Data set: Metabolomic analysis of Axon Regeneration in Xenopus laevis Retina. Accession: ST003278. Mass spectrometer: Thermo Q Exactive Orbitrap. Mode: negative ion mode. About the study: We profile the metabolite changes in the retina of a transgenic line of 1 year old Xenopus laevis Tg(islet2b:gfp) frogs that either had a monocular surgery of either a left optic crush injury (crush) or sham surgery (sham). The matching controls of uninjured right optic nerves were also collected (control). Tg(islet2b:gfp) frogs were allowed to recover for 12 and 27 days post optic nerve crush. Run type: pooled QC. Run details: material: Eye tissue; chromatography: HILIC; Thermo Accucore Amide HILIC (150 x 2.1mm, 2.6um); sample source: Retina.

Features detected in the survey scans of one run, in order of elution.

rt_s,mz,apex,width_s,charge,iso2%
15,224.982,9.4e3,14,-,-
15,308.982,6.3e3,12,-,-
16,180.972,4.3e4,5,-,-
16,241.790,7.1e3,26,-,-
17,105.959,3.8e4,7,-,-
17,228.974,7.4e3,8,-,-
17,315.733,6.8e3,13,-,-
18,194.988,4.4e4,7,-,-
18,156.056,3.0e4,6,-,-
18,224.803,2.8e4,4,-,-
18,180.813,1.6e4,6,-,-
18,189.892,9.6e3,5,-,-
18,87.722,9.5e3,7,-,-
18,94.003,9.3e3,7,-,-
18,288.088,9.1e3,8,-,-
18,216.877,8.8e3,23,-,-
18,91.876,8.8e3,6,-,-
18,185.865,8.8e3,7,-,-
18,192.840,8.0e3,10,-,-
18,279.056,7.6e3,12,-,-
18,405.204,7.5e3,8,-,-
18,248.887,7.4e3,7,-,-
18,321.103,6.4e3,19,-,-
18,260.004,6.4e3,38,-,-
18,220.099,6.3e3,8,-,-
18,310.962,5.7e3,8,-,-
18,335.862,5.5e3,13,-,-
18,191.890,5.4e3,10,-,-
18,167.004,5.2e3,16,-,-
26,107.993,5.3e4,13,-,-
26,102.956,1.8e4,3,-,-
26,196.946,6.5e3,6,-,-
27,391.189,8.8e4,6,-,-
27,139.001,8.8e4,9,-,-
27,189.857,7.6e4,4,-,-
27,180.899,5.2e4,4,-,-
27,345.183,4.9e4,6,-,-
27,170.870,4.1e4,5,-,-
27,381.160,3.9e4,5,-,-
27,172.867,2.6e4,5,-,-
27,256.049,1.8e4,4,-,-
27,231.071,1.8e4,4,-,-
27,246.125,1.7e4,23,-,-
27,139.896,1.5e4,6,-,-
27,182.896,1.5e4,5,-,-
27,179.902,1.5e4,5,-,-
27,201.122,1.4e4,23,-,-
27,255.822,1.3e4,4,-,-
27,789.428,1.3e4,5,-,-
27,181.860,1.2e4,9,-,-
27,161.841,9.7e3,4,-,-
27,226.800,9.2e3,16,-,-
27,248.887,8.9e3,5,-,-
27,336.859,8.6e3,4,-,-
27,348.010,8.4e3,4,-,-
27,84.950,5.8e3,9,-,-
27,158.875,5.8e3,21,-,-
27,218.088,5.4e3,15,-,-
27,172.109,5.0e3,6,-,-
27,161.884,4.8e3,5,-,-
28,187.893,1.9e4,7,-,-
28,433.236,9.5e3,6,-,-
28,221.794,7.2e3,16,-,-
28,223.792,5.3e3,6,-,-
29,148.905,1.5e4,8,-,-
29,87.710,6.4e3,4,-,-
29,419.220,6.0e3,17,-,-
31,158.870,4.1e4,8,-,-
31,194.988,3.8e4,5,-,-
31,68.994,3.8e4,8,-,-
31,189.892,8.1e3,6,-,-
32,105.959,3.4e4,7,-,-
32,373.010,5.1e3,13,-,-
32,242.989,4.7e3,10,-,-
33,129.975,2.3e4,8,-,-
33,146.965,1.3e4,9,-,-
33,136.864,1.2e4,10,-,-
34,87.713,5.2e3,10,-,-
34,164.900,4.9e3,9,-,-
35,82.971,9.3e4,13,-,-
35,68.994,3.9e4,15,-,-
35,187.894,2.0e4,14,-,-
35,486.068,6.8e3,12,-,-
36,144.991,4.3e4,9,-,-
37,139.001,1.0e5,16,-,-
37,125.899,9.9e4,4,-,-
37,125.898,7.1e4,4,-,-
37,173.084,6.4e4,5,-,-
37,316.726,5.5e4,6,-,-
37,158.870,5.0e4,6,-,-
37,146.907,4.6e4,10,-,-
37,309.958,4.1e4,8,-,-
37,235.926,4.0e4,7,-,-
37,194.988,4.0e4,5,-,-
37,127.896,4.0e4,8,-,-
37,98.906,3.8e4,16,-,-
37,260.140,3.0e4,23,-,-
37,232.109,2.7e4,9,-,-
37,148.905,2.5e4,3,-,-
37,139.896,2.3e4,9,-,-
37,253.772,2.3e4,4,-,-
37,214.832,2.0e4,4,-,-
37,392.192,1.8e4,16,-,-
37,118.013,1.7e4,5,-,-
37,181.860,1.4e4,17,-,-
37,141.894,1.3e4,6,-,-
37,308.964,1.3e4,7,-,-
37,237.795,1.3e4,6,-,-
37,236.096,1.3e4,15,-,-
37,250.800,1.1e4,15,-,-
37,94.003,1.0e4,6,-,-
37,318.724,9.9e3,9,-,-
37,337.735,9.1e3,13,-,-
37,249.099,8.5e3,15,-,-
37,264.135,8.5e3,31,-,-
37,333.740,8.5e3,9,-,-
37,145.941,8.1e3,9,-,-
37,335.862,7.3e3,6,-,-
37,222.797,7.2e3,8,-,-
37,230.827,6.9e3,15,-,-
37,87.711,6.7e3,5,-,-
37,437.023,6.7e3,15,-,-
37,155.876,6.4e3,26,-,-
37,403.662,6.2e3,14,-,-
37,88.003,5.8e3,8,-,-
37,138.019,5.8e3,21,-,-
37,271.743,5.8e3,15,-,-
37,216.830,5.5e3,9,-,-
37,350.008,5.1e3,22,-,-
37,143.891,5.0e3,20,-,-
37,482.093,4.9e3,10,-,-
37,131.035,4.8e3,6,-,-
38,107.993,4.3e4,5,-,-
38,93.007,3.2e4,7,-,-
39,148.951,8.6e3,4,-,-
41,134.861,3.2e4,8,-,-
41,158.870,3.1e4,8,-,-
41,194.988,2.7e4,7,-,-
41,473.282,1.1e4,5,-,-
41,221.806,5.0e3,15,-,-
43,134.871,4.8e3,9,-,-
44,107.993,5.1e4,7,-,-
44,90.993,7.2e3,10,-,-
44,221.806,5.6e3,8,-,-
45,134.867,3.1e4,8,-,-
45,148.906,1.3e4,4,-,-
45,269.986,5.2e3,7,-,-
46,180.972,8.9e4,4,-,-
46,189.931,8.4e4,4,-,-
46,164.004,7.9e4,5,1,-
46,178.815,6.9e4,6,-,-
46,191.000,6.6e4,6,-,-
46,129.975,6.6e4,4,-,-
46,187.041,6.2e4,5,-,-
46,173.084,6.0e4,4,-,-
46,146.938,6.0e4,4,-,-
46,176.816,5.4e4,6,-,-
46,248.960,5.4e4,4,-,-
46,336.078,4.4e4,7,-,-
46,186.001,4.0e4,7,-,-
46,135.970,3.9e4,4,-,-
46,182.896,3.7e4,4,-,-
46,128.958,3.7e4,5,-,-
46,138.004,3.7e4,17,-,-
46,146.965,3.6e4,4,-,-
46,172.084,3.4e4,4,-,-
46,158.978,3.3e4,4,-,-
46,172.083,3.0e4,9,-,-
46,191.854,3.0e4,8,-,-
46,179.902,2.5e4,4,-,-
46,328.128,2.4e4,6,-,-
46,316.948,2.4e4,3,-,-
46,126.880,2.4e4,4,-,-
46,258.916,2.1e4,5,-,-
46,198.808,2.1e4,8,-,-
46,300.096,2.0e4,4,-,-
46,185.865,2.0e4,13,-,-
46,180.812,1.9e4,5,-,-
46,352.073,1.9e4,6,-,-
46,231.931,1.8e4,6,-,-
46,188.932,1.8e4,4,-,-
46,134.868,1.7e4,7,-,-
46,336.859,1.7e4,5,-,-
46,207.918,1.7e4,4,-,-
46,172.092,1.6e4,18,-,-
46,228.994,1.6e4,23,-,-
46,314.112,1.5e4,4,-,-
46,326.830,1.4e4,4,-,-
46,196.946,1.4e4,8,-,-
46,335.862,1.3e4,10,-,-
46,145.941,1.3e4,6,-,-
46,384.935,1.3e4,4,-,-
46,124.954,1.2e4,6,-,-
46,197.963,1.2e4,8,-,-
46,181.899,1.2e4,4,-,-
46,238.931,1.1e4,8,-,-
46,194.924,1.1e4,5,-,-
46,306.966,1.1e4,6,-,-
46,171.870,1.0e4,5,-,-
46,265.750,1.0e4,10,-,-
